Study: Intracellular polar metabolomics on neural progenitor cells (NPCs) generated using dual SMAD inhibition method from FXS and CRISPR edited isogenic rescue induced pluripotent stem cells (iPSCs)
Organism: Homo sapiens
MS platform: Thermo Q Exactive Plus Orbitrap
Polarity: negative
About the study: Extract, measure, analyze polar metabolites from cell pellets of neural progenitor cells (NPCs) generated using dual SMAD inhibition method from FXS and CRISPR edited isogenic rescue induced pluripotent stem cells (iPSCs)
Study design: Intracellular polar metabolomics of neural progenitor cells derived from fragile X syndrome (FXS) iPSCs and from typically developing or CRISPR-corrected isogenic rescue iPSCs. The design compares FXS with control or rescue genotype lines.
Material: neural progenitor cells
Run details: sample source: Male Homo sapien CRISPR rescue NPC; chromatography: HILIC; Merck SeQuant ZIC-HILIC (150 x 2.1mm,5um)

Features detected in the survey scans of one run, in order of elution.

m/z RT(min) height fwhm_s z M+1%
96.971 9.74 2.2e5 10 - -
267.066 9.74 9.7e4 69 - -
107.036 9.74 9.0e4 6 - -
436.828 9.74 8.4e4 26 - -
131.044 9.74 8.3e4 14 - -
74.989 9.74 6.5e4 7 - -
423.162 9.76 1.7e5 30 1 25
437.177 9.76 8.5e4 33 - -
198.917 9.76 7.8e4 7 - -
356.862 9.76 7.2e4 20 - -
289.033 9.77 2.8e5 13 1 8
409.146 9.78 1.7e5 30 - -
78.960 9.78 1.1e5 20 - -
412.883 9.78 7.8e4 26 - -
314.905 9.79 1.7e5 27 - -
139.937 9.81 8.8e4 32 - -
395.130 9.81 8.8e4 28 - -
376.835 9.81 8.6e4 16 - -
85.028 9.83 5.4e5 29 - -
108.019 9.83 4.8e5 6 - -
107.024 9.83 4.2e5 6 - -
160.062 9.83 1.9e5 6 - -
474.813 9.83 1.8e5 24 1 15
200.057 9.83 1.5e5 6 - -
119.060 9.83 1.3e5 11 - -
164.082 9.83 1.2e5 22 - -
185.082 9.83 1.2e5 19 - -
96.055 9.83 1.2e5 9 - -
76.003 9.83 1.1e5 4 - -
138.030 9.83 1.1e5 17 - -
111.055 9.83 1.0e5 10 - -
412.870 9.83 7.7e4 23 - -
120.995 9.83 7.0e4 6 - -
93.033 9.86 6.0e5 6 - -
394.846 9.86 5.8e5 17 1 10
421.066 9.86 1.3e5 10 1 14
560.141 9.86 1.2e5 9 1 29
436.802 9.86 1.1e5 16 1 16
183.974 9.86 7.4e4 10 - -
535.038 9.86 2.2e5 10 1 16
152.985 9.88 2.6e5 16 - -
139.006 9.88 2.0e5 36 - -
157.030 9.88 8.9e4 6 - -
325.009 9.88 7.1e4 7 - -
406.914 9.89 6.9e4 13 - -
96.965 9.90 1.4e5 6 - -
346.948 9.90 1.1e5 13 - -
184.001 9.90 6.9e4 10 - -
328.937 9.91 2.9e5 13 - -
256.917 9.93 1.0e5 28 - -
154.959 9.93 6.6e4 16 - -
625.934 9.93 8.6e4 19 1 22
527.958 9.95 5.2e5 14 - -
96.959 9.95 4.9e5 9 - -
219.014 9.95 1.3e5 10 - -
88.987 9.95 1.0e5 13 - -
102.026 9.95 7.6e4 16 - -
134.041 9.95 7.1e4 14 - -
161.082 9.95 7.1e4 6 - -
152.034 9.95 7.1e4 17 - -
191.093 9.95 6.7e4 6 - -
323.029 9.96 1.4e5 17 1 11
93.033 9.98 5.2e5 10 - -
282.020 9.98 2.1e5 10 2 31
263.475 9.98 1.8e5 13 2 22
90.984 9.98 1.5e5 6 - -
545.969 9.98 1.2e5 14 1 24
157.086 9.98 1.1e5 80 - -
157.013 9.98 8.5e4 9 - -
643.026 9.98 1.0e5 13 1 23
181.536 10.00 2.7e5 13 - -
403.999 10.00 2.3e5 13 1 28
124.006 10.00 1.3e5 13 - -
214.035 10.00 1.0e5 13 - -
529.956 10.00 7.7e4 20 - -
486.005 10.00 6.9e4 12 - -
80.964 10.02 5.9e5 78 - -
96.976 10.02 4.8e5 11 - -
396.054 10.02 2.0e5 9 1 25
116.024 10.02 1.7e5 10 - -
188.057 10.02 1.6e5 11 - -
166.061 10.02 1.5e5 10 - -
96.055 10.02 1.4e5 7 - -
143.045 10.02 1.4e5 9 - -
174.066 10.02 1.4e5 4 - -
213.089 10.02 1.3e5 16 - -
528.960 10.02 1.2e5 15 - -
178.061 10.02 1.1e5 6 - -
211.073 10.02 1.1e5 9 - -
189.051 10.02 1.1e5 11 - -
317.099 10.02 9.3e4 7 - -
200.057 10.02 9.2e4 7 - -
176.057 10.02 9.2e4 14 - -
406.038 10.02 8.7e4 9 - -
162.030 10.02 8.7e4 6 - -
238.899 10.02 8.1e4 30 - -
504.016 10.03 5.7e5 10 1 16
563.982 10.03 8.4e4 10 - -
420.001 10.03 7.5e4 11 1 33
158.081 10.05 3.5e5 11 - -
202.072 10.05 3.4e5 13 - -
159.541 10.05 2.9e5 10 - -
386.064 10.05 2.6e5 12 1 13
528.045 10.05 2.1e5 13 - -
289.115 10.05 1.3e5 10 - -
319.044 10.05 1.2e5 24 - -
175.024 10.05 1.2e5 27 - -
132.037 10.05 1.1e5 50 - -
484.042 10.05 1.1e5 13 - -
165.066 10.05 9.8e4 52 - -
130.034 10.05 7.8e4 23 - -
192.087 10.05 7.0e4 9 - -
103.998 10.05 7.0e4 36 - -
522.026 10.05 6.6e4 11 - -
530.040 10.05 1.1e5 13 - -
320.092 10.05 7.6e4 11 - -
254.078 10.07 1.6e5 10 - -
78.955 10.07 1.3e5 13 - -
140.071 10.07 8.7e4 59 - -
139.039 10.07 7.8e4 7 - -
228.051 10.10 3.0e5 11 - -
161.008 10.10 2.2e5 13 - -
254.920 10.10 9.1e4 7 - -
501.035 10.10 7.3e4 16 - -
536.069 10.10 1.4e5 10 1 22
426.011 10.10 1.1e5 14 - -
262.963 10.12 2.1e5 13 - -
156.935 10.12 1.1e5 26 - -
254.920 10.12 9.8e4 13 - -
254.991 10.12 8.5e4 11 - -
296.959 10.12 8.1e4 9 - -
356.999 10.12 7.9e4 11 - -
342.929 10.12 7.1e4 6 - -
314.969 10.12 7.0e4 7 - -
301.050 10.12 1.5e5 17 1 15
96.008 10.14 2.8e5 6 - -
241.012 10.14 1.3e5 19 - -
96.971 10.14 1.1e5 14 - -
111.055 10.14 8.2e4 6 - -
134.041 10.14 7.9e4 11 - -
152.034 10.14 7.4e4 10 - -
118.008 10.14 6.7e4 6 - -
259.022 10.17 5.9e5 14 1 6
209.056 10.17 3.6e5 20 - -
74.992 10.17 1.4e5 37 - -
545.103 10.17 7.1e4 10 - -
96.976 10.19 4.1e5 10 - -
137.023 10.19 1.2e5 98 - -
473.082 10.19 1.1e5 13 - -
91.039 10.19 7.0e4 11 - -
643.291 10.20 1.6e5 14 1 40
146.045 10.21 6.1e5 14 - -
162.066 10.21 3.8e5 11 - -
200.093 10.21 1.4e5 9 - -
212.094 10.21 1.3e5 14 - -
459.066 10.22 5.1e5 9 - -
615.260 10.22 4.8e5 14 1 32
502.984 10.22 3.7e5 13 - -
601.244 10.22 1.7e5 14 1 33
467.047 10.22 1.5e5 14 1 28
479.038 10.22 1.1e5 13 - -
569.239 10.22 8.8e4 11 1 34
96.008 10.24 4.8e5 10 - -
629.275 10.24 4.0e5 14 - -
607.175 10.24 3.8e5 9 1 24
425.006 10.24 3.5e5 13 - -
162.955 10.24 2.9e5 19 - -
173.046 10.24 2.7e5 11 - -
539.005 10.24 2.5e5 16 1 19
520.994 10.24 2.2e5 14 1 24
116.024 10.24 2.2e5 11 - -
138.066 10.24 2.1e5 11 - -
150.030 10.24 1.7e5 11 - -
563.113 10.24 1.7e5 11 - -
381.061 10.24 1.4e5 13 - -
183.067 10.24 1.4e5 11 - -
226.035 10.24 1.4e5 11 - -
155.045 10.24 1.3e5 9 - -
182.046 10.24 1.2e5 10 - -
163.049 10.24 9.6e4 13 - -
94.976 10.24 9.2e4 35 - -
149.035 10.24 8.1e4 7 - -
75.771 10.24 6.6e4 7 - -
345.040 10.24 2.1e5 13 1 18
108.019 10.26 6.2e5 9 - -
154.974 10.26 5.0e5 14 - -
96.976 10.26 4.1e5 6 - -
124.050 10.26 3.8e5 11 - -
160.051 10.26 3.0e5 11 - -
173.082 10.26 2.5e5 11 - -
108.055 10.26 1.8e5 7 - -
164.046 10.26 1.8e5 22 - -
303.102 10.26 1.8e5 11 - -
151.037 10.26 1.8e5 7 - -
120.019 10.26 1.7e5 10 - -
210.078 10.26 1.6e5 10 - -
191.057 10.26 1.4e5 7 - -
200.057 10.26 1.4e5 16 - -
241.083 10.26 1.4e5 13 - -
138.030 10.26 1.4e5 9 - -
